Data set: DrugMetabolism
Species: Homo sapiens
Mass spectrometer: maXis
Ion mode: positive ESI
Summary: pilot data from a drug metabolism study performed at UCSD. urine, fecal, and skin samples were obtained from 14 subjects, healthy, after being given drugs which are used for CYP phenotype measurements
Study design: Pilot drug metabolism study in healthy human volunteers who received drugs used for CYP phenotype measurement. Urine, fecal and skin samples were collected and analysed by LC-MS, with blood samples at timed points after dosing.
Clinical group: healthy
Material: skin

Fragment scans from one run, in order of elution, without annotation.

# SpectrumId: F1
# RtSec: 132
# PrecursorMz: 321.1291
mass/charge, I(rel)
321.131, 18.92
319.135, 100.00
303.146, 3.21
274.115, 3.12
264.024, 3.12
261.130, 3.86
250.028, 3.03
181.051, 4.59
END

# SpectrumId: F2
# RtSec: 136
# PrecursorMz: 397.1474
mass/charge, I(rel)
397.148, 100.00
395.165, 15.60
395.109, 0.80
367.149, 1.25
337.179, 1.23
327.109, 1.01
307.109, 0.94
288.156, 0.89
287.125, 1.04
249.121, 1.04
237.085, 0.80
236.096, 1.86
235.097, 4.58
234.088, 4.75
219.098, 0.89
219.077, 1.01
213.113, 1.06
210.076, 0.92
209.074, 0.87
165.091, 0.87
148.054, 0.75
125.095, 0.92
END

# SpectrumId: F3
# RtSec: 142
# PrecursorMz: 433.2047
mass/charge, I(rel)
433.204, 100.00
304.088, 20.94
303.086, 89.50
242.106, 5.03
231.065, 3.25
203.140, 2.96
203.121, 2.88
201.145, 3.33
163.036, 4.29
153.047, 3.55
151.036, 13.09
139.032, 3.18
123.045, 5.40
END

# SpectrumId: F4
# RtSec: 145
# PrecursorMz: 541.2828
mass/charge, I(rel)
541.283, 100.00
539.268, 1.85
539.225, 0.85
539.171, 1.10
538.586, 0.68
481.246, 1.06
480.257, 1.09
479.246, 6.68
353.193, 0.86
353.160, 0.98
343.100, 2.23
325.092, 0.81
301.144, 1.34
284.153, 1.65
283.150, 4.48
283.115, 2.30
281.133, 2.02
271.031, 6.90
269.132, 0.84
181.048, 11.74
156.010, 1.62
101.058, 0.58
END

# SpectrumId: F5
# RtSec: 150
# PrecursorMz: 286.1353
mass/charge, I(rel)
286.136, 100.00
277.094, 1.46
267.126, 1.05
265.124, 1.00
264.121, 7.42
264.070, 1.25
263.076, 1.28
259.085, 1.87
255.122, 2.02
249.114, 1.84
249.070, 0.95
242.108, 1.87
233.072, 2.48
219.050, 1.05
211.094, 2.02
198.970, 0.97
167.061, 1.41
161.056, 0.95
153.050, 0.97
145.015, 1.18
141.088, 0.92
105.026, 0.87
END

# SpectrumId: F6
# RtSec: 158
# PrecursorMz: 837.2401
mass/charge, I(rel)
288.023, 3.09
287.017, 37.72
286.025, 19.52
285.020, 100.00
267.123, 6.11
249.111, 12.77
156.009, 16.88
END

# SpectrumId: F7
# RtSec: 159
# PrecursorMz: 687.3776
mass/charge, I(rel)
687.377, 100.00
685.211, 11.63
577.330, 1.80
421.189, 1.69
383.209, 1.49
367.203, 1.29
345.134, 1.29
340.173, 1.26
328.189, 1.86
309.157, 1.20
307.151, 1.60
303.086, 1.20
292.173, 1.20
291.124, 2.69
285.132, 1.29
267.117, 1.43
249.113, 2.03
183.097, 1.37
181.085, 1.29
181.046, 1.40
156.010, 1.46
83.044, 1.77
END

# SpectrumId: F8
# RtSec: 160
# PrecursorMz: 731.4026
mass/charge, I(rel)
731.404, 100.00
729.385, 3.11
729.265, 2.29
536.118, 1.52
535.322, 1.87
447.261, 1.73
425.247, 2.33
403.231, 1.76
384.208, 1.48
383.204, 2.29
369.224, 4.13
360.024, 1.52
341.207, 1.48
273.146, 1.69
197.156, 1.69
193.120, 1.66
181.048, 1.69
181.022, 1.98
167.108, 1.66
149.055, 1.80
133.083, 1.80
91.031, 1.48
END

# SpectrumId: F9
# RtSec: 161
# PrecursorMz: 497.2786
mass/charge, I(rel)
495.763, 30.40
495.262, 100.00
424.150, 7.23
343.096, 11.51
337.105, 8.85
332.154, 7.52
279.125, 7.08
268.158, 12.39
267.153, 32.74
251.127, 23.74
234.082, 9.29
192.069, 7.67
191.072, 32.89
181.049, 27.88
165.059, 7.82
148.044, 8.11
147.044, 83.50
145.064, 17.26
137.058, 6.79
133.088, 12.24
89.055, 6.63
87.040, 7.08
END

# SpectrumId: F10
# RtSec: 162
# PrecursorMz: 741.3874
mass/charge, I(rel)
741.387, 100.00
739.450, 0.51
738.447, 0.72
END

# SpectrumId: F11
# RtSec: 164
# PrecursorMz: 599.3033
mass/charge, I(rel)
599.308, 100.00
597.310, 4.12
597.230, 1.91
475.123, 1.50
419.165, 1.28
401.157, 2.97
353.192, 2.62
353.140, 1.91
351.171, 1.63
338.121, 1.28
337.107, 5.52
335.186, 1.36
325.098, 1.63
299.094, 1.50
285.127, 5.06
283.153, 1.26
267.157, 2.93
265.105, 2.36
235.095, 2.69
209.078, 1.39
195.068, 1.74
181.050, 4.12
END

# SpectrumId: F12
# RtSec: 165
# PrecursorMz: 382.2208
mass/charge, I(rel)
305.157, 14.69
285.156, 10.17
263.148, 25.24
241.137, 17.52
197.107, 21.66
195.123, 12.99
188.100, 14.69
177.110, 28.81
175.096, 20.90
173.073, 12.99
166.089, 28.61
156.072, 10.36
155.066, 20.15
144.073, 24.67
133.083, 89.26
131.066, 14.88
122.062, 22.22
111.039, 25.98
105.064, 15.06
89.054, 100.00
87.038, 25.42
83.045, 15.06
END

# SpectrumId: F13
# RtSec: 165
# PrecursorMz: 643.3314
mass/charge, I(rel)
643.333, 100.00
641.333, 1.55
640.377, 1.16
639.791, 0.66
625.339, 0.72
587.336, 1.16
573.822, 0.55
465.676, 0.64
421.125, 0.51
399.159, 1.68
397.177, 0.66
369.193, 0.55
338.094, 1.20
309.146, 0.51
271.098, 0.57
267.147, 0.76
219.134, 0.67
193.085, 0.84
181.043, 0.58
179.067, 0.54
151.074, 0.74
149.048, 0.66
END

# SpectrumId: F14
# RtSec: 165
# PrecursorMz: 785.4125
mass/charge, I(rel)
785.413, 100.00
782.451, 1.37
781.452, 2.02
674.303, 1.11
624.200, 1.13
581.206, 1.62
547.183, 1.11
542.265, 1.01
453.265, 1.40
429.282, 1.13
417.268, 1.40
415.267, 1.13
363.173, 0.99
351.176, 1.42
297.193, 1.01
295.180, 1.30
271.144, 1.23
219.141, 1.62
207.104, 1.23
175.107, 1.23
149.087, 1.08
145.094, 1.71
END

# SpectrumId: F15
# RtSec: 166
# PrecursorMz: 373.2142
mass/charge, I(rel)
371.202, 13.35
286.207, 11.58
274.174, 20.65
221.141, 27.47
219.065, 13.60
211.168, 30.74
200.100, 11.84
197.114, 11.08
193.161, 18.90
191.144, 12.34
188.101, 52.64
178.114, 15.37
177.108, 42.82
175.094, 15.37
167.108, 11.33
167.071, 11.84
166.089, 69.53
144.076, 100.00
134.089, 11.84
133.081, 34.77
107.065, 12.84
89.055, 65.23
END

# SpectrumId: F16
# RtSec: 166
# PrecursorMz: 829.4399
mass/charge, I(rel)
829.439, 100.00
826.493, 0.83
825.485, 0.94
815.275, 0.58
808.457, 0.54
743.117, 0.54
542.778, 1.01
517.504, 0.50
501.215, 0.51
445.188, 0.56
423.265, 0.59
317.179, 0.52
300.168, 0.50
251.142, 0.51
237.147, 0.60
193.122, 0.56
END

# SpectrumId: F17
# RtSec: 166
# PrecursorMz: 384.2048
mass/charge, I(rel)
384.205, 100.00
382.195, 8.80
381.707, 2.01
381.214, 2.11
367.180, 1.66
365.222, 1.76
365.192, 3.82
341.127, 1.81
339.222, 2.56
331.162, 2.97
294.128, 1.66
275.099, 1.76
267.120, 2.26
205.127, 1.66
191.070, 1.76
189.126, 1.76
189.092, 1.66
166.086, 3.12
153.090, 2.21
133.083, 2.21
111.039, 1.81
89.053, 3.92
END

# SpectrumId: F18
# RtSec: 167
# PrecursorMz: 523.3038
mass/charge, I(rel)
521.276, 14.88
521.232, 10.10
520.765, 30.85
520.264, 40.56
479.279, 16.11
375.198, 12.16
331.185, 14.88
287.150, 25.12
283.173, 20.21
267.158, 23.08
243.119, 27.86
239.146, 19.81
199.093, 12.29
195.121, 14.07
181.047, 23.76
177.108, 34.42
155.067, 11.20
151.096, 15.03
134.086, 18.02
133.083, 100.00
89.054, 96.13
87.038, 12.16
END

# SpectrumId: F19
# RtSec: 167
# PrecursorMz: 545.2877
mass/charge, I(rel)
545.286, 100.00
543.773, 1.94
543.279, 10.05
543.216, 1.79
542.779, 19.49
542.276, 28.61
534.795, 2.42
534.296, 5.86
437.236, 1.96
415.257, 1.36
349.183, 2.42
337.103, 5.06
307.153, 3.63
288.151, 1.81
287.151, 1.53
199.095, 1.51
195.123, 1.84
177.106, 1.69
155.068, 1.38
133.082, 6.85
89.054, 6.15
87.039, 2.25
END

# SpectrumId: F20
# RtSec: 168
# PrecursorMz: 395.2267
mass/charge, I(rel)
393.189, 56.48
385.243, 6.67
377.275, 9.75
375.178, 7.06
300.156, 7.44
263.080, 7.96
245.071, 9.75
232.124, 8.22
223.094, 7.19
221.138, 26.19
211.093, 51.46
210.118, 50.72
191.148, 11.04
189.122, 9.50
188.100, 35.29
177.110, 30.30
166.088, 100.00
155.102, 14.12
144.075, 60.49
134.081, 7.83
133.083, 74.56
89.055, 74.83
END

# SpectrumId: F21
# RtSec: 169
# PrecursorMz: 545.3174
mass/charge, I(rel)
543.286, 12.29
542.783, 25.15
542.276, 33.18
534.301, 8.03
371.228, 12.54
337.109, 19.74
331.177, 9.01
327.201, 9.66
294.170, 10.64
287.150, 13.10
283.175, 11.05
243.125, 19.58
239.149, 14.00
199.095, 9.75
195.120, 24.57
177.114, 39.72
155.066, 15.08
151.093, 8.03
134.086, 10.07
133.082, 100.00
89.054, 84.18
87.038, 18.10
END

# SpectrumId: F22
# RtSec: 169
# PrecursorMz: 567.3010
mass/charge, I(rel)
567.299, 100.00
565.797, 1.44
565.286, 10.09
564.791, 21.72
564.292, 23.28
557.315, 1.78
556.811, 3.66
556.310, 5.17
393.210, 1.88
349.190, 1.46
331.177, 1.84
307.152, 1.68
287.152, 2.05
261.130, 1.85
243.123, 2.87
239.149, 1.64
199.091, 1.40
177.108, 3.07
155.074, 1.71
133.083, 10.46
131.069, 1.40
89.055, 8.70
END

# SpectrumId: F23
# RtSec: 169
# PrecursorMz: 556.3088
mass/charge, I(rel)
556.307, 100.00
554.303, 17.97
553.294, 28.74
553.262, 18.96
545.325, 19.76
525.283, 19.17
481.269, 27.73
437.234, 30.74
393.211, 26.54
365.140, 24.35
349.184, 37.52
347.169, 16.77
305.154, 24.76
297.130, 18.76
291.120, 15.37
268.083, 15.56
261.132, 18.16
243.120, 18.76
217.100, 24.16
177.110, 24.16
133.081, 80.86
89.055, 70.85
END

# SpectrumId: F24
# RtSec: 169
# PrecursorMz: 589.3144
mass/charge, I(rel)
589.311, 100.00
587.803, 2.04
587.306, 8.23
586.806, 15.27
586.304, 27.37
579.321, 1.63
578.828, 5.76
578.319, 7.89
437.237, 1.92
393.211, 1.25
349.182, 1.90
331.176, 0.85
327.179, 0.87
307.151, 4.97
305.138, 1.33
287.151, 0.92
283.171, 0.98
243.120, 0.90
177.111, 2.69
133.083, 6.56
89.055, 7.27
87.042, 0.85
END

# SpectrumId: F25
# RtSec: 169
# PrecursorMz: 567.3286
mass/charge, I(rel)
565.302, 16.79
564.793, 33.63
564.289, 46.33
556.810, 9.20
375.203, 13.40
371.226, 11.73
327.198, 14.08
307.149, 17.59
287.145, 16.16
283.176, 13.45
269.137, 10.35
243.120, 17.13
239.147, 20.64
221.138, 11.38
195.119, 20.64
177.111, 32.24
155.066, 12.25
134.086, 8.85
133.083, 100.00
131.067, 9.20
89.055, 82.34
87.039, 17.65
END

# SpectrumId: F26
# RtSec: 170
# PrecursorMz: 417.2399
mass/charge, I(rel)
417.238, 16.28
415.254, 10.60
415.130, 12.15
415.097, 14.47
401.164, 11.63
399.160, 11.88
315.124, 10.33
287.142, 12.92
267.087, 18.35
221.134, 26.37
220.100, 11.11
210.115, 18.09
188.099, 59.96
177.112, 23.77
167.067, 36.69
166.090, 100.00
153.093, 13.18
144.074, 64.60
133.082, 75.73
122.061, 11.11
89.055, 82.42
87.038, 10.85
END

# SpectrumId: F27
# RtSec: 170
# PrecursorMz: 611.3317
mass/charge, I(rel)
611.324, 100.00
609.825, 2.03
609.321, 9.17
608.819, 18.70
608.317, 29.96
601.336, 1.81
600.834, 3.79
600.334, 7.23
437.235, 1.18
393.211, 1.33
365.137, 1.07
331.172, 1.11
305.155, 1.12
283.177, 1.26
261.129, 1.06
243.123, 2.11
239.148, 1.55
195.120, 1.50
177.110, 2.66
133.082, 6.11
89.055, 4.66
87.041, 1.28
END

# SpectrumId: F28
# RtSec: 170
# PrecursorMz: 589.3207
mass/charge, I(rel)
589.312, 100.00
587.306, 7.93
586.805, 13.11
586.303, 28.83
579.321, 2.58
578.821, 4.83
578.322, 4.77
375.205, 2.35
331.174, 3.92
327.200, 4.93
307.149, 9.58
294.168, 2.30
283.177, 4.43
243.122, 4.26
239.147, 3.69
195.119, 4.77
177.110, 17.02
175.095, 2.82
134.087, 2.86
133.083, 35.03
89.055, 28.12
87.038, 2.81
END

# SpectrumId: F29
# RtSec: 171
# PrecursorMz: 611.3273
mass/charge, I(rel)
611.324, 100.00
609.823, 1.44
609.317, 6.59
608.819, 14.94
608.317, 23.63
601.339, 1.22
600.835, 5.99
600.334, 6.64
481.264, 1.09
393.212, 1.91
349.186, 1.29
327.202, 2.01
287.151, 1.52
283.173, 1.16
261.131, 1.34
239.148, 1.84
221.136, 1.46
195.122, 1.20
177.109, 4.38
133.083, 9.27
89.054, 7.48
87.038, 1.34
END

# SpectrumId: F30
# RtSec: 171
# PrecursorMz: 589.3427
mass/charge, I(rel)
587.303, 15.55
586.805, 17.39
586.300, 27.73
578.825, 9.34
415.255, 8.22
375.202, 13.83
371.230, 11.12
331.171, 12.00
327.201, 20.16
307.151, 11.64
287.148, 12.95
283.174, 14.96
243.121, 15.38
239.146, 15.32
221.133, 9.69
195.119, 9.99
181.047, 14.19
177.110, 38.89
155.068, 10.23
133.083, 100.00
89.054, 68.27
87.039, 7.69
END

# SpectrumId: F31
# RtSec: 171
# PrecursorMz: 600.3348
mass/charge, I(rel)
600.332, 54.10
598.358, 19.45
597.356, 19.58
525.283, 19.86
481.263, 24.06
437.240, 38.60
419.226, 12.73
415.726, 14.69
393.214, 36.79
349.183, 33.01
337.108, 16.50
305.154, 19.30
283.150, 20.98
265.136, 13.99
261.134, 25.73
243.117, 15.25
217.107, 15.53
177.111, 38.33
173.076, 18.32
144.072, 13.99
133.082, 100.00
89.056, 65.04
END

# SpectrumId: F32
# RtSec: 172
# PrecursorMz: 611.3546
mass/charge, I(rel)
609.817, 7.64
609.319, 24.37
608.824, 23.89
608.315, 31.87
600.832, 13.11
459.280, 11.67
415.257, 14.92
371.227, 16.43
331.175, 12.15
327.203, 10.46
287.151, 16.73
283.178, 16.55
261.133, 8.12
243.125, 13.29
239.148, 19.19
221.141, 17.39
199.097, 8.24
195.122, 14.56
177.111, 44.40
133.083, 100.00
89.055, 84.10
87.039, 17.80
END

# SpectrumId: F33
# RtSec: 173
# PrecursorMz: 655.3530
mass/charge, I(rel)
655.352, 100.00
653.351, 7.05
652.846, 14.45
652.342, 18.08
645.861, 0.88
645.365, 1.44
644.862, 5.36
644.361, 7.73
622.347, 0.89
569.317, 0.93
525.286, 1.05
481.264, 0.98
437.237, 1.08
349.178, 0.90
338.108, 1.07
337.104, 1.39
327.204, 0.99
305.158, 1.55
261.134, 1.16
177.110, 3.27
133.083, 5.42
89.055, 3.06
END

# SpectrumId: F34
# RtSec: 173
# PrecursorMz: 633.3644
mass/charge, I(rel)
631.343, 16.85
630.832, 48.61
630.330, 59.18
622.850, 10.03
622.349, 25.74
415.254, 13.21
393.216, 6.86
375.199, 9.41
371.227, 8.65
331.177, 10.62
327.201, 12.46
283.174, 8.53
243.116, 6.10
239.147, 15.80
221.136, 9.36
199.094, 9.11
195.124, 16.22
177.111, 35.72
134.086, 8.03
133.083, 100.00
89.055, 57.76
87.040, 10.95
END

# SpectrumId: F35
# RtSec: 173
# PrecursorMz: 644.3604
mass/charge, I(rel)
644.360, 99.80
642.332, 14.72
641.820, 11.99
641.341, 12.40
633.370, 15.32
600.338, 11.29
525.288, 24.79
481.259, 36.28
438.238, 11.79
437.234, 29.44
393.210, 34.08
351.189, 11.69
349.179, 22.18
305.156, 35.08
261.129, 20.06
243.121, 12.90
221.138, 12.40
177.111, 56.25
151.037, 11.79
133.084, 100.00
89.054, 78.52
87.041, 11.39
END

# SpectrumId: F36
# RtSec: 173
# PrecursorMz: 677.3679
mass/charge, I(rel)
677.364, 100.00
675.859, 5.44
675.362, 13.44
674.856, 16.70
674.356, 21.11
667.375, 3.11
666.882, 5.04
666.371, 6.29
481.265, 3.00
463.253, 2.15
415.255, 1.93
375.201, 3.56
365.141, 4.04
351.178, 2.86
337.101, 3.53
327.204, 2.78
243.120, 1.97
195.123, 2.87
177.110, 7.79
155.067, 2.57
133.083, 14.33
89.054, 7.55
END

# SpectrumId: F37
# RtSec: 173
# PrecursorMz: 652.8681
mass/charge, I(rel)
645.367, 23.37
644.864, 54.43
644.359, 82.61
633.374, 13.95
481.261, 16.95
437.240, 22.86
393.206, 15.41
375.202, 14.21
349.185, 18.14
338.112, 10.87
337.202, 10.61
337.105, 68.58
325.206, 11.56
305.159, 27.22
261.130, 11.81
199.098, 11.64
195.123, 10.87
177.111, 37.50
175.094, 10.70
134.087, 10.61
133.082, 100.00
89.054, 81.82
END

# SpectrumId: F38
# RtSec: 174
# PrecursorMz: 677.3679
mass/charge, I(rel)
677.364, 100.00
675.861, 2.77
675.363, 9.30
674.861, 14.90
674.355, 21.89
667.374, 2.58
666.876, 6.48
666.372, 8.50
644.363, 0.92
481.263, 1.33
393.206, 0.93
365.138, 1.25
351.180, 1.03
349.185, 1.08
331.177, 1.03
305.157, 1.08
287.147, 1.16
283.172, 1.18
221.137, 1.08
177.110, 3.69
133.083, 6.56
89.055, 3.85
END

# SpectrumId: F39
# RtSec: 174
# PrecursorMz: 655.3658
mass/charge, I(rel)
653.346, 39.58
652.845, 73.88
652.341, 100.00
644.862, 30.21
644.357, 38.55
633.865, 11.96
463.256, 11.83
437.243, 11.96
393.208, 13.32
375.201, 13.13
371.222, 14.10
338.111, 11.77
327.199, 12.48
287.145, 11.90
283.172, 18.83
239.147, 16.81
199.093, 13.32
177.110, 65.32
155.067, 11.25
133.083, 83.62
89.055, 61.69
87.038, 17.85
END

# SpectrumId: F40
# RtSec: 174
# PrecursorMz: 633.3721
mass/charge, I(rel)
631.352, 10.82
630.835, 40.87
630.325, 45.54
622.344, 22.08
415.261, 12.84
375.198, 16.14
367.212, 10.09
331.176, 19.43
327.201, 14.44
321.164, 10.82
291.116, 11.14
287.148, 13.91
283.176, 22.71
243.120, 9.23
239.154, 11.68
221.136, 19.11
195.117, 12.52
177.112, 28.98
175.095, 17.62
133.083, 100.00
131.071, 9.45
89.054, 45.01
END

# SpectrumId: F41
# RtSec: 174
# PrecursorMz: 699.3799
mass/charge, I(rel)
699.378, 100.00
697.372, 11.66
696.874, 13.55
696.370, 19.56
689.393, 2.85
688.886, 3.30
688.382, 7.78
666.872, 1.77
666.371, 1.68
503.308, 1.75
481.261, 1.93
437.231, 1.68
415.256, 3.10
349.184, 1.60
283.175, 2.36
239.146, 1.68
221.136, 3.37
199.098, 2.11
177.112, 5.64
133.083, 14.42
131.068, 2.61
89.055, 5.50
END

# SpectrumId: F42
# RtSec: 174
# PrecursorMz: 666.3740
mass/charge, I(rel)
666.373, 99.27
664.345, 8.84
663.895, 13.67
663.352, 10.03
525.288, 26.44
481.263, 28.81
437.234, 24.61
393.213, 27.61
367.204, 12.49
351.175, 25.34
349.186, 41.38
331.174, 13.40
325.199, 14.67
305.159, 15.14
287.145, 9.39
261.129, 24.34
221.141, 12.59
217.106, 10.94
177.109, 34.74
133.082, 100.00
89.054, 52.15
87.038, 9.30
END

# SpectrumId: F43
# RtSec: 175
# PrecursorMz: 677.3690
mass/charge, I(rel)
677.364, 100.00
675.364, 9.19
674.859, 16.61
674.355, 20.69
667.378, 2.54
666.877, 8.14
666.374, 10.17
437.235, 1.77
375.198, 1.81
365.196, 1.92
365.138, 2.04
337.109, 1.52
331.172, 1.99
305.155, 1.54
287.149, 1.89
283.174, 2.85
239.149, 1.97
221.139, 2.11
177.111, 8.90
133.083, 15.25
89.055, 8.15
87.038, 2.61
END

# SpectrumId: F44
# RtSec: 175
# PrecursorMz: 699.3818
mass/charge, I(rel)
699.377, 100.00
697.880, 2.29
697.376, 7.05
696.873, 19.15
696.368, 18.08
689.391, 2.59
688.886, 5.86
688.385, 9.68
666.873, 1.35
666.382, 0.95
525.283, 1.12
463.251, 1.09
437.241, 0.82
349.182, 1.22
331.175, 0.87
305.158, 1.08
283.176, 0.78
221.134, 0.76
177.111, 2.76
133.084, 6.55
89.055, 3.25
87.038, 0.82
END

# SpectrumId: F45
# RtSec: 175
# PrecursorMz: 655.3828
mass/charge, I(rel)
653.355, 21.71
652.849, 34.40
652.342, 100.00
644.364, 15.61
481.264, 11.18
463.246, 14.85
375.199, 12.70
357.195, 12.31
338.106, 21.19
337.103, 20.82
331.172, 12.94
327.196, 19.68
283.172, 15.74
243.121, 24.75
239.149, 21.07
221.142, 19.81
199.095, 15.49
195.119, 21.96
177.110, 53.81
155.068, 18.28
133.082, 95.20
89.054, 69.21
END

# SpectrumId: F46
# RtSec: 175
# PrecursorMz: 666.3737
mass/charge, I(rel)
666.370, 73.73
664.389, 14.44
663.337, 12.61
663.256, 13.07
635.321, 11.40
569.310, 17.18
525.287, 19.75
481.262, 42.70
437.234, 20.36
393.201, 16.26
367.208, 12.16
351.181, 26.44
349.183, 23.10
325.200, 18.85
305.155, 23.10
303.182, 11.25
221.140, 18.99
217.102, 16.56
177.110, 52.29
133.083, 100.00
89.054, 64.45
87.039, 15.34
END

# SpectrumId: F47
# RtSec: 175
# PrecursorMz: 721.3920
mass/charge, I(rel)
721.389, 100.00
719.874, 3.90
719.385, 10.19
718.898, 13.61
718.383, 14.92
710.892, 2.68
710.399, 4.35
699.395, 2.63
481.267, 4.57
437.246, 2.85
393.229, 2.29
375.211, 2.09
371.228, 4.10
331.185, 2.43
327.187, 2.17
305.151, 2.43
287.148, 2.77
181.048, 2.43
177.111, 2.68
151.071, 2.29
133.082, 9.97
89.055, 9.80
END

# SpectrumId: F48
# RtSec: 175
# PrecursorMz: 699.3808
mass/charge, I(rel)
699.377, 100.00
697.876, 2.79
697.373, 8.17
696.873, 9.45
696.370, 12.54
689.390, 1.28
688.890, 3.28
688.387, 4.73
525.287, 1.30
493.182, 1.51
437.234, 1.31
331.178, 1.38
327.204, 2.64
305.160, 1.15
287.147, 1.43
261.133, 1.42
239.148, 1.08
221.139, 2.64
177.109, 7.38
155.068, 1.53
133.082, 13.17
89.056, 6.56
END

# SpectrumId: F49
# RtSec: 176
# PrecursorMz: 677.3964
mass/charge, I(rel)
675.398, 7.35
675.345, 9.60
674.859, 17.73
674.355, 58.19
666.874, 11.46
666.367, 10.48
525.295, 8.42
463.245, 9.99
459.282, 12.93
375.199, 17.34
333.188, 7.35
331.170, 10.58
327.203, 17.15
309.198, 9.50
283.170, 15.38
239.149, 14.69
221.138, 25.57
199.095, 16.26
178.113, 11.06
177.111, 30.27
133.082, 100.00
89.054, 47.11
END

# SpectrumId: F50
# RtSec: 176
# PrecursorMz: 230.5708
mass/charge, I(rel)
225.062, 7.66
215.024, 23.24
212.100, 5.66
207.053, 20.02
199.010, 3.19
198.013, 3.23
197.011, 32.84
181.037, 9.09
178.999, 21.04
163.025, 26.31
160.988, 8.37
150.060, 15.15
149.058, 15.58
145.016, 7.46
106.033, 6.70
105.029, 100.00
END

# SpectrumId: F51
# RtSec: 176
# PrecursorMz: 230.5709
mass/charge, I(rel)
225.065, 16.09
216.024, 4.31
215.021, 42.40
212.099, 4.08
207.053, 15.04
197.011, 34.27
181.037, 12.24
179.001, 16.86
163.026, 15.50
160.987, 9.76
150.061, 15.15
149.056, 21.18
145.010, 7.07
106.033, 9.48
105.029, 100.00
END

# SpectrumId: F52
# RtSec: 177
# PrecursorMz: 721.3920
mass/charge, I(rel)
721.392, 100.00
719.888, 2.66
719.401, 6.60
718.888, 9.62
718.377, 10.44
711.397, 1.26
710.900, 2.83
710.395, 2.44
463.255, 1.26
459.278, 1.53
375.205, 1.49
371.228, 1.81
327.199, 1.23
287.149, 1.63
283.174, 1.73
239.144, 1.96
221.136, 2.01
177.110, 5.92
155.066, 1.31
134.088, 1.41
133.083, 8.76
89.055, 6.93
END

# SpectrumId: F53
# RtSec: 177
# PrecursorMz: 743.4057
mass/charge, I(rel)
743.403, 100.00
741.407, 7.59
740.903, 15.23
740.392, 16.99
733.925, 1.38
733.414, 1.34
732.912, 4.78
732.409, 3.35
525.291, 2.75
481.264, 2.35
437.236, 1.92
419.222, 1.56
393.212, 2.96
349.186, 1.15
309.188, 0.98
283.170, 1.03
221.141, 1.82
177.107, 2.19
159.114, 0.92
151.096, 1.03
133.083, 8.11
89.053, 4.50
END

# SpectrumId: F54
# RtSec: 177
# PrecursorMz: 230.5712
mass/charge, I(rel)
229.053, 3.25
225.061, 12.45
215.021, 34.25
207.053, 17.73
197.040, 3.01
197.012, 30.67
194.128, 3.42
189.111, 3.74
183.035, 3.17
181.037, 7.57
178.999, 24.90
163.024, 22.12
160.986, 6.91
150.060, 6.35
149.058, 26.76
145.014, 7.08
125.092, 4.31
106.035, 3.82
105.029, 100.00
END

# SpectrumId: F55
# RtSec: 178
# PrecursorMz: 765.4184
mass/charge, I(rel)
765.416, 100.00
763.917, 3.69
763.438, 6.03
763.405, 5.24
762.928, 13.98
762.408, 15.30
755.434, 3.12
754.929, 5.67
754.431, 4.31
525.291, 2.01
463.249, 1.45
453.277, 1.98
351.211, 2.81
291.160, 1.48
221.138, 1.50
177.111, 2.59
175.096, 1.43
137.057, 2.10
133.083, 7.06
89.055, 2.79
87.038, 2.23
81.028, 1.87
END

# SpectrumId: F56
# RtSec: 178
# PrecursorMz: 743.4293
mass/charge, I(rel)
741.914, 19.33
741.399, 43.52
740.895, 68.86
740.393, 63.79
732.412, 33.78
569.307, 13.51
525.287, 18.01
437.248, 16.89
427.130, 14.64
371.224, 16.89
305.157, 13.88
261.130, 14.45
243.122, 13.88
239.145, 15.39
221.136, 14.82
219.123, 18.77
177.111, 40.15
137.057, 13.70
134.086, 17.83
133.083, 100.00
129.066, 14.07
89.056, 41.27
END

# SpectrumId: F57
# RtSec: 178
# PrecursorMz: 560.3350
mass/charge, I(rel)
557.296, 7.42
351.178, 25.62
349.196, 6.80
349.160, 14.69
265.170, 6.48
233.079, 9.22
221.136, 27.74
199.124, 28.67
190.117, 7.81
177.111, 42.19
175.097, 7.89
164.100, 10.08
155.097, 19.29
146.094, 7.66
133.083, 100.00
131.067, 8.51
129.087, 7.03
124.078, 14.30
117.091, 9.92
102.063, 17.90
89.054, 64.93
87.039, 7.19
END

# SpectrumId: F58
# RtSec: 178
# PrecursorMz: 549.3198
mass/charge, I(rel)
549.315, 4.76
547.629, 16.76
547.290, 9.40
546.280, 4.49
338.107, 13.40
337.160, 8.00
337.105, 100.00
305.159, 3.70
243.148, 3.51
234.083, 5.17
233.078, 9.10
188.102, 7.43
177.111, 9.36
166.088, 6.08
144.076, 3.02
133.079, 6.30
89.055, 12.76
END

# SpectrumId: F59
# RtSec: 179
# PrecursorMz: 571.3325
mass/charge, I(rel)
571.332, 26.49
569.335, 21.66
569.285, 23.95
568.295, 22.17
438.117, 9.55
365.136, 47.51
363.181, 9.42
309.051, 9.42
285.076, 33.64
276.152, 15.42
254.142, 17.32
243.153, 12.10
239.145, 8.79
232.127, 31.35
221.141, 12.10
210.118, 52.98
188.101, 68.02
177.110, 41.28
166.087, 66.75
144.075, 34.91
133.083, 100.00
89.055, 44.46
END

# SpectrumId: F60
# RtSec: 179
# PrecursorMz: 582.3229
mass/charge, I(rel)
582.323, 100.00
580.316, 5.41
579.814, 6.51
579.340, 3.69
579.309, 5.07
579.276, 5.51
571.830, 3.96
571.334, 5.17
265.160, 4.48
243.151, 5.93
221.135, 7.75
210.111, 3.93
199.124, 6.48
177.111, 16.30
175.091, 2.96
166.090, 5.58
155.094, 6.82
146.090, 2.96
133.083, 23.88
124.077, 2.83
102.063, 10.06
89.056, 12.82
END
